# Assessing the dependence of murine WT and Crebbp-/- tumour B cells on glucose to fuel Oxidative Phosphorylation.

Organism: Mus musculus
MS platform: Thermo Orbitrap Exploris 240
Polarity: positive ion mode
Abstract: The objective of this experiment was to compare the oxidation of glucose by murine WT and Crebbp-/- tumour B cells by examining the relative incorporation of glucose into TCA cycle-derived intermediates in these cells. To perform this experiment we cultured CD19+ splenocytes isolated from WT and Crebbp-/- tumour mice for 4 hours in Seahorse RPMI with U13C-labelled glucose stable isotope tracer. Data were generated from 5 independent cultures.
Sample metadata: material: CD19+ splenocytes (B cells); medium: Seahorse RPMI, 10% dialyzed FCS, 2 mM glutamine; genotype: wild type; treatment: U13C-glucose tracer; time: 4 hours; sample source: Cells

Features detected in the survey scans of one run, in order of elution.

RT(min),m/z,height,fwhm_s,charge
2.56,232.112,1.1e5,30,-
2.56,612.181,9.9e4,29,-
2.56,408.369,9.8e4,19,-
2.56,297.242,9.4e4,129,-
2.56,189.139,7.9e4,16,-
2.56,468.390,7.6e4,32,-
2.56,701.560,7.4e4,9,-
2.56,364.342,7.0e4,28,-
2.56,258.206,6.3e4,25,-
2.56,179.064,4.7e4,21,-
2.56,214.180,4.4e4,20,-
2.56,556.442,4.3e4,22,-
2.57,703.575,9.9e5,13,1
2.57,813.685,6.8e5,17,1
2.57,536.166,6.2e5,19,1
2.57,123.092,5.8e5,11,1
2.57,249.206,5.7e5,24,1
2.57,388.197,2.3e5,9,-
2.57,174.128,2.1e5,14,-
2.57,332.186,1.9e5,79,-
2.57,151.087,1.5e5,19,-
2.57,227.164,1.4e5,40,-
2.57,162.105,1.4e5,8,-
2.57,104.107,1.3e5,23,-
2.57,111.055,1.3e5,22,-
2.57,172.133,1.2e5,38,-
2.57,758.222,9.2e4,27,-
2.57,360.181,8.5e4,42,-
2.57,198.128,8.0e4,24,-
2.57,452.395,6.7e4,31,-
2.57,344.228,6.7e4,16,-
2.57,230.118,6.6e4,25,-
2.57,256.175,6.0e4,13,-
2.57,272.222,5.9e4,39,-
2.57,148.089,5.3e4,5,-
2.57,79.029,4.9e4,28,-
2.57,437.228,4.8e4,10,-
2.57,426.241,4.6e4,22,-
2.59,178.159,4.2e5,21,1
2.59,193.134,3.7e5,13,-
2.59,110.060,2.4e5,5,-
2.59,240.171,2.0e5,6,-
2.59,221.170,1.8e5,6,-
2.59,254.150,1.7e5,6,-
2.59,86.097,1.7e5,19,-
2.59,170.096,1.7e5,8,-
2.59,421.234,1.6e5,14,-
2.59,438.379,1.5e5,28,-
2.59,239.149,1.3e5,16,-
2.59,144.982,1.2e5,41,-
2.59,243.149,9.7e4,31,-
2.59,312.326,9.4e4,39,-
2.59,109.076,9.3e4,21,-
2.59,318.170,8.7e4,14,-
2.59,686.201,8.2e4,22,-
2.59,251.185,7.4e4,30,-
2.59,286.238,7.4e4,92,-
2.59,225.148,7.3e4,34,-
2.59,300.202,7.2e4,18,-
2.59,181.122,7.1e4,36,-
2.59,208.170,6.7e4,14,-
2.59,148.087,6.6e4,6,-
2.59,311.258,6.5e4,24,-
2.59,267.196,6.5e4,37,-
2.59,267.175,6.5e4,43,-
2.59,239.164,6.4e4,40,-
2.59,420.332,5.9e4,29,-
2.59,317.186,5.8e4,34,-
2.59,179.118,4.6e4,6,-
2.59,227.128,4.4e4,32,-
2.61,244.191,9.9e5,4,-
2.61,707.428,9.8e5,4,1
2.61,313.176,8.8e5,14,1
2.61,226.180,8.5e5,4,-
2.61,735.459,7.3e5,5,1
2.61,518.322,7.0e5,5,1
2.61,546.354,6.4e5,5,1
2.61,304.312,5.9e5,4,-
2.61,257.150,5.4e5,235,1
2.61,454.293,5.1e5,4,-
2.61,168.123,4.8e5,4,-
2.61,365.207,4.5e5,54,1
2.61,510.392,3.7e5,4,-
2.61,480.345,3.7e5,4,-
2.61,438.298,3.4e5,3,-
2.61,398.327,3.2e5,4,-
2.61,124.087,3.1e5,3,-
2.61,508.376,2.9e5,4,-
2.61,336.181,2.6e5,17,-
2.61,466.330,2.6e5,5,-
2.61,392.192,2.5e5,4,-
2.61,544.340,2.5e5,4,-
2.61,297.160,2.2e5,24,1
2.61,538.387,2.2e5,5,-
2.61,162.128,2.0e5,4,-
2.61,256.166,2.0e5,7,-
2.61,199.133,1.6e5,10,-
2.61,244.118,1.5e5,6,-
2.61,251.103,1.5e5,26,-
2.61,550.387,1.3e5,3,-
2.61,602.349,1.2e5,6,-
2.61,213.149,1.1e5,34,-
2.61,197.117,1.1e5,9,-
2.61,272.113,9.4e4,6,-
2.61,513.394,8.1e4,6,-
2.61,195.138,7.7e4,89,-
2.61,363.192,7.6e4,21,-
2.61,294.134,7.6e4,24,-
2.61,94.065,7.5e4,11,-
2.61,289.139,7.3e4,27,-
2.61,388.254,6.5e4,19,-
2.61,264.159,6.2e4,31,-
2.61,197.154,5.9e4,76,-
2.61,255.159,5.6e4,21,-
2.62,380.174,9.6e5,3,-
2.62,206.139,9.5e5,3,-
2.62,298.097,9.1e5,3,-
2.62,394.190,7.9e5,3,-
2.62,332.243,6.8e5,3,-
2.62,387.065,6.1e5,3,-
2.62,119.090,5.7e5,4,-
2.62,232.118,5.4e5,6,-
2.62,288.217,5.4e5,6,-
2.62,388.306,4.8e5,3,-
2.62,226.107,4.0e5,4,-
2.62,183.102,4.0e5,4,-
2.62,244.133,3.9e5,4,-
2.62,261.121,3.9e5,4,-
2.62,316.285,3.8e5,6,-
2.62,237.123,3.8e5,3,-
2.62,242.118,3.6e5,3,-
2.62,309.181,3.6e5,3,-
2.62,265.166,3.5e5,3,-
2.62,360.275,3.5e5,3,-
2.62,201.112,3.3e5,4,-
2.62,203.139,3.3e5,3,-
2.62,198.112,3.2e5,4,-
2.62,214.253,3.2e5,4,-
2.62,324.144,3.0e5,3,-
2.62,180.102,3.0e5,4,-
2.62,316.248,2.9e5,3,-
2.62,202.107,2.9e5,4,-
2.62,126.091,2.8e5,3,-
2.62,422.185,2.7e5,3,-
2.62,225.123,2.2e5,4,-
2.62,196.097,2.2e5,6,-
2.62,134.081,2.1e5,3,-
2.62,342.202,2.1e5,6,-
2.62,212.164,2.1e5,5,-
2.62,406.189,2.0e5,3,-
2.62,251.139,2.0e5,4,-
2.62,229.155,1.9e5,3,-
2.62,242.139,1.9e5,4,-
2.62,224.128,1.9e5,5,-
2.62,130.086,1.9e5,10,-
2.62,217.155,1.9e5,5,-
2.62,209.128,1.9e5,4,-
2.62,288.144,1.8e5,18,-
2.62,208.097,1.8e5,4,-
2.62,210.112,1.8e5,6,-
2.62,399.213,1.8e5,4,-
2.62,216.123,1.8e5,5,-
2.62,300.144,1.8e5,6,-
2.62,272.186,1.8e5,5,-
2.62,574.318,1.7e5,4,-
2.62,169.097,1.6e5,6,-
2.62,207.065,1.6e5,4,-
2.62,217.107,1.5e5,6,-
2.62,215.092,1.5e5,4,-
2.62,230.175,1.5e5,5,-
2.62,166.086,1.5e5,3,-
2.62,295.165,1.4e5,5,-
2.62,258.170,1.4e5,5,-
2.62,227.139,1.4e5,5,-
2.62,286.201,1.4e5,16,-
2.62,284.295,1.3e5,6,-
2.62,216.159,1.2e5,6,-
2.62,254.139,1.2e5,7,-
2.62,202.144,1.2e5,6,-
2.62,240.123,1.1e5,7,-
2.62,181.134,1.1e5,15,-
2.62,168.102,1.1e5,4,-
2.62,374.181,1.1e5,6,-
2.62,329.280,1.0e5,4,-
2.62,167.118,1.0e5,8,-
2.62,89.071,1.0e5,4,-
2.62,258.134,1.0e5,3,-
2.62,186.112,9.9e4,5,-
2.62,142.086,9.7e4,17,-
2.62,190.086,9.3e4,4,-
2.62,268.154,9.2e4,4,-
2.62,331.186,9.1e4,9,-
2.62,277.155,9.1e4,6,-
2.62,184.133,8.8e4,4,-
2.62,132.102,8.7e4,10,-
2.62,125.071,8.7e4,6,-
2.62,211.108,8.3e4,5,-
2.62,278.139,8.3e4,6,-
2.62,308.197,8.2e4,25,-
2.62,183.113,8.2e4,4,-
2.62,174.112,8.1e4,6,-
2.62,213.112,7.9e4,10,-
2.62,97.040,7.6e4,20,-
2.62,221.128,7.5e4,6,-
2.62,226.993,7.3e4,6,-
2.62,200.128,7.1e4,8,-
2.62,211.144,7.0e4,16,-
2.62,149.023,6.8e4,8,-
2.62,230.139,6.1e4,15,-
2.64,95.061,9.6e5,4,-
2.64,304.212,7.3e5,4,1
2.64,315.301,3.3e5,8,-
2.64,113.071,3.3e5,6,-
2.64,86.060,3.1e5,219,-
2.64,168.066,1.3e5,6,-
2.64,139.050,1.1e5,4,-
2.65,505.222,1.4e5,9,-
2.67,229.061,1.0e5,5,-
2.67,261.160,8.8e4,18,-
2.67,440.149,8.6e4,6,-
2.67,342.337,6.1e4,10,-
2.68,246.170,7.3e5,6,1
2.70,194.085,7.8e5,8,-
2.70,280.121,2.9e5,8,-
2.70,332.331,2.0e5,14,1
2.70,212.088,1.3e5,23,-
2.71,152.047,5.8e4,35,-
2.74,656.253,2.4e5,29,-
2.74,118.123,2.4e5,7,-
2.74,212.082,5.5e4,15,-
2.74,212.108,5.0e4,14,-
2.76,339.621,2.4e5,36,-
2.76,212.088,2.3e5,14,-
2.78,445.667,7.4e4,25,-
2.78,339.170,6.7e4,8,-
2.78,138.066,4.6e4,10,-
2.79,212.088,3.0e5,33,-
2.79,255.232,6.9e4,179,-
2.79,216.066,5.6e4,55,-
2.79,136.087,4.5e4,30,-
2.81,194.085,7.1e5,7,-
2.81,212.090,3.3e5,31,-
2.81,140.082,5.8e4,7,-
2.81,252.049,4.8e4,19,-
2.85,304.300,4.6e5,20,1
2.85,447.161,1.1e5,28,-
2.85,461.139,7.4e4,25,-
2.85,166.975,5.7e4,48,-
2.87,340.123,7.1e4,23,-
2.88,194.085,7.1e5,4,-
2.88,550.709,1.2e5,25,2
2.88,658.249,4.6e4,5,-
2.90,264.159,4.9e4,18,-
2.92,180.066,2.2e5,9,-
2.92,467.147,5.1e4,47,-
2.92,243.159,4.6e4,48,-
2.93,657.256,7.0e4,26,-
2.93,185.154,4.4e4,106,-
2.95,256.059,7.7e4,54,-
2.96,212.099,7.4e5,5,1
2.96,235.080,2.8e5,224,-
2.96,96.064,7.5e4,30,-
2.98,242.100,1.5e5,11,-
2.98,453.188,4.9e4,8,-
2.98,175.133,4.5e4,26,-
2.99,98.071,7.0e5,3,-
3.01,103.087,7.4e5,3,-
3.01,124.087,1.6e5,3,-
3.01,101.071,1.5e5,6,-
3.01,150.113,1.2e5,13,-
3.01,212.033,8.2e4,52,-
3.01,299.258,5.1e4,138,-
3.01,87.055,5.0e4,19,-
3.07,194.085,9.0e5,8,-
3.07,178.123,4.5e5,65,1
3.07,215.094,1.5e5,54,-
3.07,157.170,1.4e5,10,-
3.07,149.060,7.9e4,9,-
3.07,97.991,5.1e4,28,-
3.07,100.078,4.7e4,12,-
3.10,483.205,4.8e4,8,-
3.12,273.121,8.3e5,10,1
3.12,484.209,3.1e5,11,1
3.12,182.190,6.0e4,62,-
3.12,211.997,5.0e4,12,-
3.14,276.181,4.4e5,11,1
3.14,423.084,1.0e5,9,-
3.14,272.117,9.0e4,8,-
3.14,634.173,7.4e4,9,-
3.14,271.114,6.3e4,8,-
3.14,162.076,5.0e4,17,-
3.15,269.101,6.1e4,10,-
3.15,612.190,5.9e4,11,-
3.15,392.288,4.7e4,85,-
3.17,401.102,1.3e5,9,-
3.21,194.085,7.7e5,6,-
3.21,283.263,5.3e4,63,-
3.21,104.073,4.5e4,8,-
3.26,330.264,5.3e4,17,-
3.26,478.171,4.9e4,106,-
3.26,634.271,4.9e4,60,-
3.32,136.062,1.6e5,12,-
3.34,210.134,6.4e4,10,-
3.35,114.055,4.6e4,72,-
3.37,85.076,5.7e5,4,-
3.37,103.087,4.7e5,4,-
3.40,212.138,5.1e4,25,-
3.43,394.046,8.1e4,165,-
3.45,325.154,4.5e4,11,-
3.46,103.087,9.8e5,4,-
3.46,98.071,7.9e5,4,-
3.46,124.087,3.1e5,6,-
3.46,101.071,2.2e5,4,-
3.46,122.071,1.1e5,5,-
3.46,115.087,7.1e4,10,-
3.46,140.082,6.0e4,23,-
3.48,114.066,2.5e5,9,-
3.51,146.118,8.9e4,11,-
3.53,242.158,6.0e4,54,-
3.53,175.133,5.5e4,60,-
3.54,166.072,9.1e4,8,-
3.62,377.174,6.3e4,11,-
3.62,548.297,4.4e4,11,-
3.63,167.090,1.6e5,10,-
3.63,229.155,9.9e4,19,-
3.65,120.081,2.6e5,11,-
3.65,189.073,1.9e5,15,-
3.65,404.185,5.0e4,10,-
3.71,122.097,6.6e5,103,-
3.73,213.101,8.1e4,5,-
3.74,85.076,9.0e5,5,-
3.74,103.087,5.5e5,4,-
3.74,98.071,3.4e5,4,-
3.74,124.087,1.9e5,5,-
3.74,319.055,1.8e5,14,-
3.74,122.071,7.5e4,6,-
3.74,107.967,6.0e4,12,-
3.74,110.071,5.1e4,6,-
3.76,530.143,1.1e5,13,-
3.76,405.223,4.4e4,52,-
3.81,212.089,2.4e5,4,-
3.84,137.046,2.7e5,4,-
3.84,215.094,1.2e5,16,-
3.85,179.064,4.6e4,17,-
3.85,573.174,4.4e4,14,-
3.87,343.186,4.4e4,18,-
3.88,98.071,3.7e5,6,-
3.90,212.082,6.5e4,27,-
3.92,85.076,9.6e5,4,-
3.92,103.087,5.6e5,4,-
3.92,239.097,6.3e4,14,-
3.92,97.076,4.4e4,7,-
3.95,159.028,1.4e5,9,-
3.95,307.151,4.8e4,10,-
3.96,194.085,7.7e5,19,-
3.96,564.214,4.8e4,23,-
3.96,243.134,4.5e4,73,-
3.98,242.105,6.0e4,18,-
3.99,472.176,4.5e5,21,-
3.99,409.212,3.7e5,18,-
3.99,710.275,1.1e5,11,1
3.99,213.101,9.8e4,10,-
3.99,458.670,9.1e4,23,2
3.99,212.105,8.8e4,26,-
3.99,474.172,4.5e4,21,-
3.99,654.127,4.4e4,9,-
4.01,683.264,2.0e5,16,1
4.01,277.062,2.0e5,18,-
4.01,432.183,9.1e4,12,-
4.01,688.293,7.2e4,13,-
4.02,212.089,2.9e5,35,-
4.02,117.102,9.6e4,20,-
4.02,511.108,6.1e4,23,-
4.02,494.158,5.2e4,27,-
4.04,477.205,7.2e5,11,1
4.04,499.187,2.0e5,11,1
4.04,240.106,8.5e4,15,-
4.04,240.103,6.8e4,15,-
4.04,661.282,5.9e4,14,-
4.05,342.169,9.6e5,17,1
4.05,283.070,9.8e4,19,-
4.05,239.113,8.5e4,17,-
4.05,239.116,4.8e4,10,-
4.05,353.126,4.7e4,12,-
4.07,95.061,8.7e5,13,-
4.07,98.071,4.4e5,4,-
4.07,101.071,2.0e5,5,-
4.07,124.087,1.6e5,5,-
4.07,410.216,7.2e4,16,-
4.09,241.110,9.0e4,13,-
4.09,473.180,8.9e4,14,-
4.09,453.193,5.5e4,14,-
4.09,144.102,4.4e4,95,-
4.10,212.089,2.9e5,41,-
4.10,215.094,1.3e5,6,-
4.12,112.051,8.6e4,12,-
4.12,370.201,8.3e4,16,-
4.13,212.098,7.2e5,3,1
4.13,104.072,9.1e4,6,-
4.16,186.124,3.8e5,95,-
